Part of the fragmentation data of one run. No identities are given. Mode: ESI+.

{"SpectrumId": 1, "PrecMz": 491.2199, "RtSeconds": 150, "m_z": [101.0248, 114.0883, 136.0391, 143.0851, 164.0317, 171.0741, 176.0369, 181.0700, 182.0440, 184.0478, 200.0685, 229.1539, 230.1558, 246.0447, 250.1136, 263.0649, 268.1273, 318.1277], "abundance": [8, 8, 12, 12, 10, 44, 13, 11, 100, 8, 8, 94, 11, 16, 7, 15, 9, 9]}

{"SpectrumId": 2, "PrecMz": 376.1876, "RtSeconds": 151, "m_z": [110.0653, 112.1096, 116.0698, 136.0751, 137.0797, 140.0303, 140.0820, 154.0698, 155.0851, 178.9752, 214.0786, 220.9184, 222.0905, 224.0808, 229.1609, 299.0695, 305.0373, 317.0821], "abundance": [14, 14, 33, 100, 14, 14, 18, 14, 14, 14, 15, 15, 15, 16, 15, 15, 14, 14]}

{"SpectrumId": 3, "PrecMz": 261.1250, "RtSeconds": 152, "m_z": [91.0541, 96.0431, 98.0607, 103.0551, 107.0485, 109.8771, 113.0722, 114.0797, 116.0702, 119.0479, 121.0266, 122.0615, 136.0754, 145.0855, 154.0723, 155.0815, 171.0664, 206.0139], "abundance": [10, 9, 11, 18, 100, 9, 25, 10, 24, 26, 10, 13, 45, 9, 54, 12, 11, 9]}

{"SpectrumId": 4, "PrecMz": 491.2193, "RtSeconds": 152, "m_z": [46.9397, 126.0541, 136.0378, 164.0322, 171.0736, 182.0426, 183.0504, 183.1487, 221.0556, 229.1524, 230.1599, 246.0397, 263.0705, 312.1924, 340.1869, 341.1687, 361.1359, 409.2002], "abundance": [12, 12, 21, 15, 43, 95, 15, 35, 16, 100, 22, 20, 11, 15, 13, 11, 11, 20]}

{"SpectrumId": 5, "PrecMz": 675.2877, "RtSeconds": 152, "m_z": [157.0950, 184.7981, 185.0902, 199.1019, 214.1570, 217.0804, 227.0647, 235.0922, 244.1275, 245.0764, 296.1342, 298.1354, 314.1306, 326.1291, 332.1430, 333.1485, 344.1438, 504.2696], "abundance": [11, 7, 27, 8, 7, 14, 19, 38, 7, 23, 7, 13, 18, 9, 100, 21, 11, 9]}

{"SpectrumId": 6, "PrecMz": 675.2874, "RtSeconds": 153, "m_z": [157.0985, 158.0944, 185.0906, 186.0919, 197.1282, 199.0691, 227.0603, 235.0889, 245.0751, 298.1327, 314.1319, 332.1429, 333.1491, 340.1081, 340.1447, 344.1464, 417.1884, 573.1405], "abundance": [11, 7, 32, 10, 6, 7, 6, 24, 19, 9, 15, 100, 21, 7, 7, 7, 8, 9]}

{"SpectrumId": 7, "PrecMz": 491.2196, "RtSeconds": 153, "m_z": [157.0661, 172.0666, 182.0438, 183.0528, 183.1434, 208.1057, 222.1139, 222.9802, 229.1069, 229.1523, 230.1452, 230.1566, 248.1230, 252.0324, 303.1293, 326.0725, 354.1773, 358.1710], "abundance": [22, 14, 100, 16, 20, 15, 14, 15, 14, 55, 14, 20, 14, 15, 14, 14, 15, 25]}

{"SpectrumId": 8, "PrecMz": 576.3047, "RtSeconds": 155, "m_z": [213.1212, 217.1192, 229.1525, 235.1177, 249.0976, 266.1224, 314.1682, 315.1709, 331.1590, 350.1401, 419.7227, 420.2187, 428.2082, 430.2267, 468.2385, 564.7627, 573.3131, 574.3049], "abundance": [14, 41, 17, 16, 21, 24, 100, 45, 13, 14, 21, 16, 14, 12, 16, 13, 22, 15]}

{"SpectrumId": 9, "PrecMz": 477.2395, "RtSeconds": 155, "m_z": [94.0672, 101.0691, 111.0559, 124.0376, 129.0998, 150.0548, 151.0619, 157.0947, 168.0636, 214.0510, 229.1529, 230.1551, 249.0884, 263.0591, 331.1233, 378.1229, 395.7105, 413.2369], "abundance": [8, 12, 9, 11, 11, 33, 26, 21, 33, 30, 100, 16, 9, 10, 10, 19, 9, 9]}

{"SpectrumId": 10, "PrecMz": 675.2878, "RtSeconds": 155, "m_z": [185.0905, 235.0931, 235.1184, 245.0818, 245.1382, 294.1113, 302.1360, 304.1038, 315.1702, 322.1128, 332.1436, 333.1513, 407.2063, 417.1847, 425.7132, 426.1688, 435.1964, 436.2060], "abundance": [31, 19, 9, 18, 14, 11, 11, 29, 10, 17, 100, 21, 15, 13, 10, 10, 13, 9]}

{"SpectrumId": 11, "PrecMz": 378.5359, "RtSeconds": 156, "m_z": [110.0690, 116.0711, 119.0553, 129.1043, 136.0751, 181.1032, 183.1095, 211.1033, 235.1415, 236.1459, 248.1233, 264.1606, 268.1124, 269.1000, 310.0876, 321.0430, 337.1805, 351.1264], "abundance": [44, 35, 16, 21, 100, 14, 14, 18, 48, 20, 19, 15, 14, 20, 21, 15, 23, 14]}

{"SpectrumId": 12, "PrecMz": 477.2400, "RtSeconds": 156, "m_z": [110.0693, 111.0573, 124.0361, 150.0549, 151.0613, 157.0950, 158.0999, 168.0655, 185.0891, 194.1103, 214.0486, 229.1553, 249.0889, 253.1466, 257.0934, 281.0700, 378.1234, 379.1230], "abundance": [17, 18, 18, 82, 45, 54, 26, 29, 27, 22, 27, 100, 52, 18, 17, 19, 32, 21]}

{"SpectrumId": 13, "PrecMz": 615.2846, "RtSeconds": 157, "m_z": [129.1043, 133.0359, 150.0553, 209.0903, 215.1378, 222.1231, 240.1349, 247.1092, 248.1129, 293.1404, 341.1840, 354.1815, 369.1785, 370.1872, 416.1454, 420.0045, 441.1742, 503.1604], "abundance": [29, 15, 19, 21, 13, 15, 24, 100, 21, 18, 13, 13, 25, 21, 15, 14, 13, 13]}

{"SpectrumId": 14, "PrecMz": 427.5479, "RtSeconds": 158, "m_z": [116.0691, 144.0694, 197.1271, 199.1826, 203.1019, 211.1388, 215.1364, 217.1157, 231.1167, 244.1283, 264.7818, 287.0569, 309.0591, 320.6799, 330.1946, 334.1129, 343.1624, 355.2081], "abundance": [20, 16, 38, 26, 100, 22, 33, 22, 16, 18, 16, 16, 22, 21, 33, 17, 17, 19]}

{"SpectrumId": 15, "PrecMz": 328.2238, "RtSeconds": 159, "m_z": [87.1047, 105.9498, 110.0753, 116.0705, 117.0723, 132.0811, 156.9118, 175.0222, 182.0535, 183.1457, 185.0903, 185.1640, 186.1754, 187.1442, 201.0628, 207.0945, 284.0388, 311.1673], "abundance": [12, 13, 14, 100, 25, 14, 14, 12, 12, 15, 14, 46, 14, 12, 12, 14, 13, 13]}

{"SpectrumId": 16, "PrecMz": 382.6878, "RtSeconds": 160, "m_z": [102.0576, 110.0703, 120.0808, 129.1007, 139.0865, 147.1101, 167.0811, 168.0823, 178.0485, 185.0927, 195.0746, 196.0576, 215.1394, 217.1323, 227.1371, 244.1644, 272.1604, 286.1722], "abundance": [16, 34, 17, 26, 16, 29, 55, 16, 29, 19, 41, 39, 32, 38, 20, 100, 19, 22]}

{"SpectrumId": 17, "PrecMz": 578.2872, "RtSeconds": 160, "m_z": [120.0451, 120.0789, 148.0406, 155.0791, 203.1023, 217.1114, 229.1526, 245.0927, 249.0957, 259.0716, 266.1175, 267.1285, 268.1288, 276.1700, 312.1910, 332.1280, 340.1612, 376.1928], "abundance": [21, 28, 35, 35, 44, 23, 100, 22, 34, 28, 21, 35, 22, 23, 31, 32, 24, 37]}

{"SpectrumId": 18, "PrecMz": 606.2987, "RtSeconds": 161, "m_z": [126.0531, 129.0969, 147.0741, 169.1342, 173.1276, 203.1014, 204.1008, 215.1383, 229.1132, 230.1156, 243.1349, 244.1286, 245.0734, 245.1318, 299.1515, 317.1685, 346.1248, 489.2267], "abundance": [8, 9, 21, 12, 8, 11, 13, 14, 9, 13, 18, 100, 15, 23, 8, 12, 9, 9]}

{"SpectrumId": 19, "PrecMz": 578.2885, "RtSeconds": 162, "m_z": [120.0472, 185.0913, 186.0981, 195.0757, 203.1003, 215.1418, 223.1468, 226.1157, 229.1521, 242.1050, 259.0705, 268.1274, 288.1016, 350.1277, 358.1750, 376.1855, 514.2857, 515.2928], "abundance": [29, 50, 15, 24, 23, 16, 19, 17, 100, 21, 27, 23, 21, 17, 17, 42, 29, 16]}

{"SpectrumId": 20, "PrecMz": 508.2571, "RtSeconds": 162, "m_z": [110.0700, 111.0733, 155.0894, 166.0601, 201.1222, 217.1180, 227.1118, 228.1154, 235.1160, 251.1510, 266.1209, 294.1252, 374.1974, 391.2095, 419.1994, 473.2251, 474.2123, 508.2517], "abundance": [100, 26, 12, 18, 13, 22, 81, 22, 15, 13, 13, 12, 15, 56, 28, 12, 12, 31]}

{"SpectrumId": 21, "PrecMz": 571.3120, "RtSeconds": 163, "m_z": [110.0690, 133.0614, 155.0762, 197.1262, 198.1294, 213.0873, 215.1378, 216.1405, 225.1217, 230.1137, 231.1179, 243.1312, 244.1297, 251.1747, 302.1437, 329.1798, 364.1699, 420.2330], "abundance": [5, 9, 6, 7, 6, 15, 37, 8, 8, 100, 19, 30, 6, 5, 4, 10, 6, 4]}

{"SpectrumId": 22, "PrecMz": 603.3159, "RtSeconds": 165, "m_z": [130.0496, 136.0731, 147.0752, 169.1311, 197.1254, 203.0982, 217.0790, 233.1240, 244.1278, 245.1312, 261.1231, 266.1229, 324.1326, 346.1167, 360.1872, 408.1895, 457.2419, 504.2433], "abundance": [8, 12, 20, 23, 23, 6, 5, 5, 100, 10, 15, 5, 6, 5, 9, 10, 5, 7]}

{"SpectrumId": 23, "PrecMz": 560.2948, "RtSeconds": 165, "m_z": [112.0916, 176.1236, 184.0795, 199.1027, 203.1018, 204.1015, 217.1159, 218.1230, 230.0744, 231.0956, 232.1007, 240.0924, 245.1116, 246.1191, 263.1473, 269.0980, 332.2111, 472.6885], "abundance": [7, 8, 7, 11, 42, 7, 100, 24, 7, 58, 12, 7, 14, 8, 7, 11, 8, 7]}

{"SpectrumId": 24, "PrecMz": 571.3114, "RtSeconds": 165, "m_z": [120.0810, 183.1067, 183.1532, 201.1190, 203.1026, 213.0866, 215.1386, 217.1319, 230.1111, 231.1167, 243.1294, 244.1326, 258.1119, 329.1794, 342.1958, 399.2119, 424.1637, 559.2937], "abundance": [20, 15, 11, 12, 13, 18, 21, 14, 100, 22, 27, 17, 11, 29, 14, 12, 12, 12]}

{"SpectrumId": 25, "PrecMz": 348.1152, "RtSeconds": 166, "m_z": [110.0667, 120.0809, 132.0978, 141.0993, 143.1196, 155.1229, 156.1038, 184.0902, 186.1141, 187.1075, 201.1225, 202.1231, 207.1169, 237.1205, 247.1252, 248.1323, 322.1767, 337.1478], "abundance": [49, 51, 50, 44, 34, 33, 35, 37, 34, 55, 100, 37, 37, 35, 85, 53, 34, 54]}

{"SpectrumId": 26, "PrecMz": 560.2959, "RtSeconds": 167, "m_z": [140.0709, 173.1283, 183.1456, 185.0900, 203.1017, 211.1437, 217.1163, 218.1187, 219.1138, 231.0961, 232.0972, 282.1421, 312.1852, 330.1973, 344.1745], "abundance": [7, 3, 4, 4, 23, 4, 100, 9, 4, 39, 4, 4, 4, 3, 4]}

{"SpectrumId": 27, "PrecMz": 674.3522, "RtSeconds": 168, "m_z": [147.0751, 213.1423, 227.0994, 228.0966, 233.1266, 244.1283, 245.1270, 261.1209, 268.1656, 270.1415, 289.1460, 302.1675, 401.1812, 407.2010, 504.2478, 505.2473, 555.2045, 556.2170], "abundance": [14, 4, 6, 4, 16, 100, 23, 9, 4, 5, 4, 4, 4, 4, 14, 8, 6, 4]}

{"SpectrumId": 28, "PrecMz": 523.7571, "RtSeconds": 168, "m_z": [110.0711, 129.1059, 137.0851, 197.1338, 199.1102, 211.1026, 217.1131, 234.1466, 244.1293, 245.1346, 314.1716, 331.1669, 355.1587, 393.1906, 401.8467, 405.8395, 438.2129, 455.1135], "abundance": [19, 18, 12, 12, 12, 13, 38, 12, 100, 22, 18, 12, 17, 12, 12, 12, 22, 12]}

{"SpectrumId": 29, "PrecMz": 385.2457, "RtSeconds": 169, "m_z": [101.0710, 110.0713, 127.0866, 143.1182, 148.0495, 148.0679, 155.0836, 169.1355, 183.1453, 211.1409, 215.1382, 216.1397, 235.1140, 237.1277, 249.0940, 266.1248, 272.1596, 318.1489], "abundance": [11, 47, 71, 11, 11, 9, 37, 13, 17, 10, 100, 20, 16, 15, 16, 20, 18, 16]}

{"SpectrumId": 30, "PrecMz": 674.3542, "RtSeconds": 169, "m_z": [135.0876, 147.0790, 233.1264, 234.1305, 244.1282, 245.1288, 261.1194, 261.1694, 268.1636, 269.1616, 269.1706, 407.1955, 435.1503, 503.0980, 504.2383, 505.2481, 528.2704, 534.4457], "abundance": [4, 8, 17, 4, 100, 21, 7, 4, 5, 4, 3, 8, 3, 4, 11, 5, 4, 3]}

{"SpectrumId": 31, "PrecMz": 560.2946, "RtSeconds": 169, "m_z": [141.1015, 156.0758, 169.0939, 173.1250, 183.1485, 201.1203, 203.1026, 211.1436, 217.1160, 218.1184, 229.1223, 229.1532, 231.0983, 245.1142, 247.0732, 263.1358, 316.1867, 330.2004], "abundance": [11, 11, 9, 10, 9, 11, 20, 26, 100, 20, 9, 12, 34, 11, 11, 9, 11, 10]}

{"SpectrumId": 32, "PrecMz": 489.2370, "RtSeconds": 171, "m_z": [120.0805, 129.1027, 148.0594, 171.1080, 180.1013, 185.0866, 198.1052, 201.1247, 216.1208, 217.1318, 218.1328, 229.1506, 230.1423, 245.1125, 246.1146, 272.1426, 355.1852, 423.2019], "abundance": [11, 8, 7, 7, 9, 7, 8, 7, 13, 25, 6, 8, 8, 100, 10, 7, 7, 6]}

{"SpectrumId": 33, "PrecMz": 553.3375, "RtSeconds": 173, "m_z": [98.0606, 101.0677, 120.0801, 136.0753, 147.0756, 183.1480, 197.1290, 211.1423, 212.1457, 213.0934, 227.1027, 228.0891, 244.1276, 245.1133, 246.1184, 283.1419, 310.2117, 343.2049], "abundance": [5, 4, 6, 17, 19, 12, 5, 20, 6, 5, 7, 5, 100, 69, 5, 6, 5, 5]}

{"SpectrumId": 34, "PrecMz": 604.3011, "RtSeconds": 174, "m_z": [116.0698, 136.0735, 169.1312, 197.1263, 227.1014, 229.1160, 233.1262, 234.1301, 245.1134, 261.1223, 262.1230, 326.1696, 327.1696, 342.1807, 360.1898, 361.1951, 441.2366, 489.2390], "abundance": [27, 47, 52, 53, 78, 16, 42, 19, 24, 84, 20, 100, 21, 13, 36, 15, 23, 20]}

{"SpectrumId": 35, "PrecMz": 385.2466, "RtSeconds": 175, "m_z": [101.0737, 110.0713, 116.0737, 127.0871, 128.0851, 129.1007, 130.0856, 143.1161, 155.0807, 156.0837, 169.1322, 173.0912, 215.1374, 216.1404, 226.0902, 227.1489, 255.1344, 272.1618], "abundance": [12, 16, 10, 73, 14, 16, 18, 10, 40, 19, 30, 13, 100, 26, 11, 15, 12, 17]}

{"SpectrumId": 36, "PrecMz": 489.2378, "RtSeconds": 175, "m_z": [120.0802, 129.0993, 130.0471, 158.0950, 169.1322, 183.1482, 217.1337, 229.1535, 234.1353, 244.1230, 245.1133, 246.1179, 247.1156, 261.0764, 262.1348, 263.1386, 266.1591, 343.1292], "abundance": [16, 13, 9, 14, 11, 15, 29, 25, 9, 9, 100, 10, 8, 8, 11, 25, 8, 8]}

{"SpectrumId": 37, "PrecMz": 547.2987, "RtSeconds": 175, "m_z": [143.1163, 185.1608, 199.1074, 209.1239, 215.1375, 226.0950, 230.1358, 246.1164, 249.1179, 261.1223, 262.1266, 272.1553, 279.1322, 340.1326, 350.1697, 385.2408, 463.2565, 493.2634], "abundance": [19, 21, 21, 25, 100, 18, 21, 20, 34, 39, 23, 19, 38, 27, 31, 19, 53, 25]}

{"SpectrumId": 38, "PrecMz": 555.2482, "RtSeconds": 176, "m_z": [120.0812, 136.0749, 148.0630, 171.1484, 183.1485, 189.0842, 199.1483, 211.1444, 229.1508, 244.1259, 245.1117, 246.1141, 256.1649, 257.1384, 283.1436, 284.1513, 326.2081, 426.8510], "abundance": [21, 30, 14, 5, 4, 5, 6, 12, 9, 12, 100, 19, 9, 5, 12, 5, 5, 4]}

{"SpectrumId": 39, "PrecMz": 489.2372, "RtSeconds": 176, "m_z": [120.0800, 136.0752, 183.1138, 183.1453, 195.1091, 201.1211, 215.1322, 217.1340, 218.1365, 226.1202, 229.1514, 233.1284, 244.1285, 245.1111, 246.1178, 261.1223, 263.1368, 310.1155], "abundance": [13, 11, 10, 15, 12, 13, 13, 61, 9, 11, 35, 24, 11, 100, 14, 13, 47, 9]}

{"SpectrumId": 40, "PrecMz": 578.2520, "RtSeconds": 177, "m_z": [120.0819, 127.0846, 132.1006, 175.0891, 181.0991, 183.1493, 203.0834, 217.0767, 217.1293, 223.1562, 226.1175, 245.0765, 247.1270, 251.1412, 332.1245, 350.1779, 358.1665, 429.2063], "abundance": [12, 47, 18, 100, 12, 19, 53, 16, 26, 11, 15, 14, 14, 12, 15, 13, 13, 12]}

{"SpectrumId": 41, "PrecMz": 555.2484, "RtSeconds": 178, "m_z": [120.0804, 121.0835, 136.0747, 147.0734, 189.0827, 197.1228, 198.1209, 229.1566, 230.1114, 244.1286, 245.1130, 246.1142, 247.1129, 263.1325, 283.1422, 326.2172, 408.1970, 493.2169], "abundance": [26, 9, 26, 6, 5, 7, 6, 7, 10, 9, 100, 20, 7, 7, 19, 9, 5, 5]}

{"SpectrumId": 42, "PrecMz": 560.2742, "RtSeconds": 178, "m_z": [110.0681, 120.0796, 129.0991, 141.1019, 169.0950, 185.0877, 185.1093, 203.1003, 215.1042, 217.1340, 245.1143, 246.1174, 279.1330, 288.1801, 306.1569, 375.1210, 389.6579, 438.2053], "abundance": [9, 18, 7, 17, 43, 7, 7, 7, 7, 11, 100, 7, 8, 7, 7, 7, 8, 7]}

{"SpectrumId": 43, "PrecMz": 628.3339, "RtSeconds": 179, "m_z": [132.1040, 147.0770, 183.1528, 197.1286, 214.1207, 217.1206, 243.1300, 244.1250, 256.1265, 274.1250, 284.1233, 312.1154, 386.2342, 397.2074, 409.2530, 415.2185, 416.2263, 484.2799], "abundance": [13, 13, 14, 21, 15, 18, 24, 18, 17, 13, 61, 13, 12, 23, 14, 100, 42, 17]}

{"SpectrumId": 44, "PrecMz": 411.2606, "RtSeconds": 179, "m_z": [98.0990, 110.0727, 112.1133, 113.0697, 130.0524, 141.1376, 147.0726, 147.1146, 152.1430, 153.1020, 154.1067, 169.1328, 181.0963, 197.1277, 200.0011, 215.1390, 216.0153, 298.1747], "abundance": [10, 20, 24, 16, 10, 16, 10, 10, 10, 100, 10, 32, 27, 23, 11, 58, 10, 31]}

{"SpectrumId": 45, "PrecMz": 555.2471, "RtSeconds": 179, "m_z": [120.0820, 129.1061, 130.0524, 136.0750, 137.0824, 155.0787, 169.1394, 197.1278, 211.1422, 229.1511, 244.1253, 245.1132, 245.1581, 246.1156, 283.1430, 295.1121, 326.2047, 537.2545], "abundance": [9, 6, 6, 21, 9, 4, 6, 4, 6, 10, 13, 100, 4, 11, 17, 4, 11, 5]}

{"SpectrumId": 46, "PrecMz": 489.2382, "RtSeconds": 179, "m_z": [116.0712, 120.0783, 136.0730, 183.1117, 183.1446, 211.1441, 215.1404, 216.1468, 217.1332, 226.1518, 233.1305, 244.1285, 245.1136, 246.1139, 261.1240, 263.1363, 341.1830, 380.1996], "abundance": [20, 23, 19, 21, 19, 19, 24, 16, 40, 20, 20, 27, 100, 23, 19, 20, 21, 17]}

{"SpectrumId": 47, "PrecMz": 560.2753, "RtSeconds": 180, "m_z": [120.0807, 129.0977, 141.1012, 169.0963, 170.0978, 173.0963, 200.1333, 201.1184, 217.1322, 218.1367, 229.1554, 245.1129, 246.1161, 291.1281, 316.1637, 360.1859, 392.1798, 489.2212], "abundance": [25, 6, 30, 43, 10, 5, 7, 5, 7, 5, 11, 100, 23, 5, 8, 7, 7, 6]}

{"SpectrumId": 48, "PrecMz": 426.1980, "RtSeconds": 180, "m_z": [112.0770, 120.0809, 139.1250, 169.1328, 183.1446, 199.1385, 211.1430, 213.1237, 215.1374, 216.1410, 229.1549, 254.1432, 283.1418, 296.1490, 314.1989, 318.1636, 337.6807, 375.6654], "abundance": [22, 20, 23, 40, 25, 22, 20, 19, 100, 23, 20, 22, 20, 19, 19, 21, 31, 22]}

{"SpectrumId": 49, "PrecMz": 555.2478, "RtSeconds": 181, "m_z": [120.0804, 136.0749, 169.0953, 211.1429, 212.0986, 226.1139, 227.0995, 229.1517, 230.1136, 244.1231, 245.1124, 246.1130, 272.1724, 283.1423, 284.1356, 344.2068, 398.6880, 404.6510], "abundance": [20, 31, 10, 9, 9, 7, 14, 9, 9, 7, 100, 22, 9, 16, 7, 7, 7, 7]}

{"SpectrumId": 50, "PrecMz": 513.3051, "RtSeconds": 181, "m_z": [158.0908, 159.0856, 173.1303, 184.1526, 186.0853, 187.0726, 187.1007, 201.1164, 213.1286, 226.1210, 229.1530, 230.1518, 231.1554, 243.1456, 284.1280, 285.1523, 425.1873, 464.7364], "abundance": [12, 10, 9, 8, 31, 11, 8, 8, 9, 16, 100, 10, 14, 9, 15, 10, 11, 8]}

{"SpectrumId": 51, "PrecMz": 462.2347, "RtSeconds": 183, "m_z": [101.0739, 110.0701, 113.0701, 120.0805, 157.0955, 161.0738, 205.1004, 206.0990, 211.1405, 217.0568, 218.1393, 223.1529, 229.1542, 230.1562, 260.7483, 264.1378, 316.1762, 334.1715], "abundance": [10, 21, 7, 13, 55, 9, 33, 9, 12, 7, 13, 17, 100, 15, 7, 9, 10, 9]}

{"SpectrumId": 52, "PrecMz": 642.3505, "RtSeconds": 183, "m_z": [115.0845, 198.1209, 226.1181, 228.1327, 229.1309, 229.1505, 327.1584, 355.1616, 356.1598, 357.1764, 358.1564, 375.1855, 413.2334, 454.2290, 455.2171, 472.2396, 473.2422, 474.2118], "abundance": [12, 18, 92, 13, 15, 10, 14, 64, 14, 26, 23, 17, 12, 20, 21, 100, 16, 11]}

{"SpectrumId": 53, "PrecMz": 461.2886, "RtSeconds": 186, "m_z": [93.0420, 104.0504, 110.0727, 121.0376, 136.0834, 147.0759, 157.0956, 183.1482, 205.0956, 223.1526, 229.1539, 231.1588, 234.1234, 245.1234, 263.1411, 264.1412, 316.1866, 329.0641], "abundance": [14, 17, 49, 14, 15, 13, 60, 24, 21, 18, 100, 19, 14, 14, 17, 15, 15, 13]}

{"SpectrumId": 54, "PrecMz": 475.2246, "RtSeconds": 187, "m_z": [114.0882, 117.0794, 120.0807, 126.0598, 127.0801, 132.1012, 153.0639, 159.0665, 171.0751, 181.0644, 183.1503, 187.1051, 219.0765, 219.1363, 229.1537, 229.8844, 230.1573, 417.1966], "abundance": [5, 6, 5, 5, 5, 7, 8, 6, 29, 5, 6, 5, 17, 5, 100, 5, 12, 5]}

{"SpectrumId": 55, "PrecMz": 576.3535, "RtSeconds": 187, "m_z": [110.0693, 116.0706, 138.0653, 175.0905, 178.1324, 183.1475, 187.0733, 211.1431, 212.1479, 223.1540, 224.1457, 229.1554, 236.0679, 251.1484, 252.1473, 326.2071, 327.2109, 452.1274], "abundance": [52, 33, 12, 10, 13, 100, 12, 78, 31, 83, 12, 15, 10, 95, 11, 14, 16, 10]}

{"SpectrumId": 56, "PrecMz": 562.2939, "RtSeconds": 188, "m_z": [104.0529, 175.1077, 183.1471, 185.0901, 203.0992, 211.1408, 229.1532, 230.1549, 244.1239, 261.1188, 262.1279, 263.1400, 304.1727, 313.1290, 316.1912, 337.1840, 360.1924, 361.1944], "abundance": [26, 12, 6, 19, 18, 9, 100, 17, 11, 6, 6, 7, 6, 6, 6, 7, 13, 7]}

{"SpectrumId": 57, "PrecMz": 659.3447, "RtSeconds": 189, "m_z": [157.1137, 169.0927, 171.1114, 172.1112, 217.1320, 218.1353, 244.1252, 245.1129, 246.1154, 268.1629, 273.1590, 316.1630, 344.1872, 356.1272, 387.2367, 388.2362, 392.1762, 489.2320], "abundance": [4, 6, 6, 7, 31, 5, 5, 100, 15, 15, 5, 6, 7, 7, 6, 5, 13, 11]}

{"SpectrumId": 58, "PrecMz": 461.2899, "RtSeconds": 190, "m_z": [110.0709, 126.0541, 138.0633, 169.1321, 178.1320, 184.1527, 206.1279, 211.1404, 218.1279, 223.1551, 224.1533, 229.1506, 233.1378, 251.1487, 252.1458, 263.1389, 264.1376, 348.2019], "abundance": [80, 10, 18, 11, 23, 9, 14, 9, 8, 100, 8, 9, 8, 24, 8, 17, 9, 8]}

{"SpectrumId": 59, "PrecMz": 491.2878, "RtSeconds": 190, "m_z": [136.0747, 137.0788, 183.1469, 190.1196, 229.1540, 230.1560, 233.1252, 235.1437, 263.1367], "abundance": [43, 5, 6, 3, 100, 16, 4, 19, 9]}

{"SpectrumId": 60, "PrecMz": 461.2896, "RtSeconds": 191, "m_z": [110.0710, 125.0748, 126.0561, 130.0621, 138.0658, 157.0944, 178.1346, 178.2017, 183.1472, 197.1289, 215.1419, 223.1540, 229.1529, 245.1276, 251.1494, 263.1385, 264.1359, 360.1940], "abundance": [89, 13, 17, 14, 19, 26, 26, 15, 25, 15, 17, 100, 26, 17, 64, 80, 15, 45]}

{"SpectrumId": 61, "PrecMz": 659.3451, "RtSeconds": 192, "m_z": [171.1123, 217.1318, 218.1359, 227.1022, 245.1133, 246.1149, 268.1639, 316.1635, 387.2396, 392.1823, 415.2380, 489.2310, 490.2390], "abundance": [5, 18, 4, 3, 100, 12, 17, 5, 4, 7, 3, 14, 3]}

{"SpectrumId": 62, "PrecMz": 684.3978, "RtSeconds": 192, "m_z": [185.1620, 197.1246, 213.0846, 215.1361, 230.1117, 231.1159, 243.1325, 244.1329, 310.3676, 328.2188, 329.1814, 342.2030, 356.2161, 357.2189, 427.2908, 428.2945, 455.2825], "abundance": [11, 3, 6, 11, 100, 4, 47, 6, 3, 7, 7, 5, 50, 9, 4, 3, 6]}

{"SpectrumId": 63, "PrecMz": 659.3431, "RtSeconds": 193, "m_z": [115.0856, 148.0591, 171.1123, 217.1334, 218.1394, 245.1126, 246.1152, 268.1614, 314.1949, 316.1710, 344.1754, 387.2356, 388.2448, 392.1841, 415.2320, 489.2256, 490.2344, 657.3063], "abundance": [4, 4, 6, 17, 9, 100, 10, 12, 4, 4, 4, 5, 4, 6, 5, 6, 4, 4]}

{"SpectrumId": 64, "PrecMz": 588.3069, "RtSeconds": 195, "m_z": [120.0809, 166.0840, 169.1322, 170.1364, 181.0966, 183.1459, 197.1271, 198.1293, 209.0919, 227.1006, 229.1148, 263.1378, 264.1403, 298.1762, 326.1704, 327.1723, 344.1791, 356.1642], "abundance": [11, 45, 88, 11, 13, 6, 100, 10, 31, 6, 8, 96, 16, 6, 52, 10, 10, 6]}

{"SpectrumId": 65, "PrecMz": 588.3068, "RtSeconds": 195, "m_z": [120.0806, 166.0853, 167.0871, 169.1320, 170.1352, 181.0959, 197.1277, 198.1294, 209.0909, 217.1322, 263.1384, 264.1414, 298.1733, 308.1620, 326.1695, 327.1745, 374.1742, 392.1804], "abundance": [17, 35, 10, 100, 11, 21, 76, 10, 27, 10, 97, 13, 13, 7, 35, 7, 13, 8]}

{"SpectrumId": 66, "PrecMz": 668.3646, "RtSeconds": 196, "m_z": [167.0791, 184.1063, 195.0773, 201.1216, 212.1021, 213.1043, 229.1147, 229.1534, 230.1542, 243.1330, 309.1512, 310.0980, 326.1674, 343.1977, 377.2119, 423.2205, 440.2502, 441.2509], "abundance": [11, 28, 8, 10, 65, 15, 14, 100, 11, 6, 10, 7, 7, 8, 7, 9, 33, 10]}

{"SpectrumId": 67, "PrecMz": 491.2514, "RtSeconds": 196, "m_z": [114.0924, 120.0799, 129.0983, 136.0762, 183.1147, 199.1064, 200.1089, 213.1192, 217.1300, 227.1015, 228.1023, 229.1170, 229.1529, 245.1211, 247.1289, 263.1339, 326.1646, 344.1802], "abundance": [17, 31, 14, 24, 16, 100, 17, 17, 43, 93, 27, 67, 62, 24, 43, 15, 18, 71]}

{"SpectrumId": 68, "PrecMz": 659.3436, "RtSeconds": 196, "m_z": [171.1096, 200.1341, 216.0501, 217.1290, 245.1128, 246.1175, 247.1117, 268.1655, 269.1709, 335.1311, 344.1856, 387.2430, 392.1786, 415.2305, 489.2344, 490.2445, 560.2617, 657.3057], "abundance": [12, 5, 6, 10, 100, 13, 6, 6, 8, 5, 15, 9, 13, 16, 8, 8, 7, 7]}

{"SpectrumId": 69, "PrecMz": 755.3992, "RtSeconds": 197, "m_z": [167.0790, 212.1016, 213.1038, 229.1534, 230.1582, 300.1520, 309.1492, 316.1457, 325.1824, 354.1674, 413.2025, 423.2262, 440.2498, 441.2510, 482.2226, 510.2216, 527.2448, 528.2477], "abundance": [8, 78, 18, 100, 14, 6, 7, 8, 8, 7, 11, 6, 75, 20, 6, 6, 19, 8]}

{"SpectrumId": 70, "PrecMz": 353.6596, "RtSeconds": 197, "m_z": [115.0857, 116.0710, 120.0789, 130.0749, 180.1050, 211.1814, 221.0985, 250.0491, 251.0260, 267.1017, 268.0545, 269.0363, 275.1133, 285.1100, 297.1157, 319.1423, 321.1238, 339.1364], "abundance": [85, 67, 43, 46, 44, 64, 43, 64, 86, 68, 100, 44, 48, 53, 72, 54, 58, 48]}

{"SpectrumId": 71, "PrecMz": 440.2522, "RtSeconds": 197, "m_z": [116.0689, 120.0789, 126.0538, 167.0812, 183.1483, 184.1491, 185.1548, 199.1814, 211.1442, 212.1051, 212.1429, 229.1536, 230.1599, 255.0759, 296.1410, 297.1172, 302.1538, 326.2081], "abundance": [33, 11, 14, 15, 100, 46, 14, 24, 48, 12, 12, 77, 13, 11, 11, 11, 12, 17]}

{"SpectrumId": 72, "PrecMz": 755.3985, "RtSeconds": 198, "m_z": [167.0804, 184.1057, 212.1012, 213.1045, 226.1172, 229.1526, 230.1551, 301.1498, 316.1499, 343.1915, 344.1830, 355.1594, 414.1637, 440.2489, 441.2531, 472.2417, 473.2469, 482.2197], "abundance": [15, 35, 84, 16, 46, 64, 17, 21, 20, 16, 21, 26, 17, 100, 27, 25, 17, 16]}

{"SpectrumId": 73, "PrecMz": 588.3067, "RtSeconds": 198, "m_z": [166.0844, 167.0827, 168.1010, 169.1333, 181.0958, 197.1278, 198.1330, 199.1070, 209.0933, 216.1466, 217.1290, 227.1004, 229.1177, 245.1261, 255.1300, 263.1364, 326.1712, 344.1806], "abundance": [35, 21, 20, 100, 19, 46, 26, 19, 23, 23, 18, 34, 17, 20, 17, 78, 71, 25]}

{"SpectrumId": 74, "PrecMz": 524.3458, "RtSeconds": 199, "m_z": [116.0704, 132.1564, 169.1317, 170.1344, 185.1632, 197.1269, 198.1360, 211.1415, 213.1591, 214.1604, 215.1396, 230.1107, 296.1924, 310.2151, 311.2017, 312.1911, 315.1441, 420.2653], "abundance": [36, 8, 100, 11, 40, 93, 16, 10, 35, 12, 12, 9, 10, 23, 8, 20, 9, 9]}

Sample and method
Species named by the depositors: Bacteria
Mass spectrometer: maXis
Material: bacterial culture
Method: maXis LC-MS/MS
Health: cystic fibrosis
Medium: ISP2
Study: CF sputum bacterial isolates
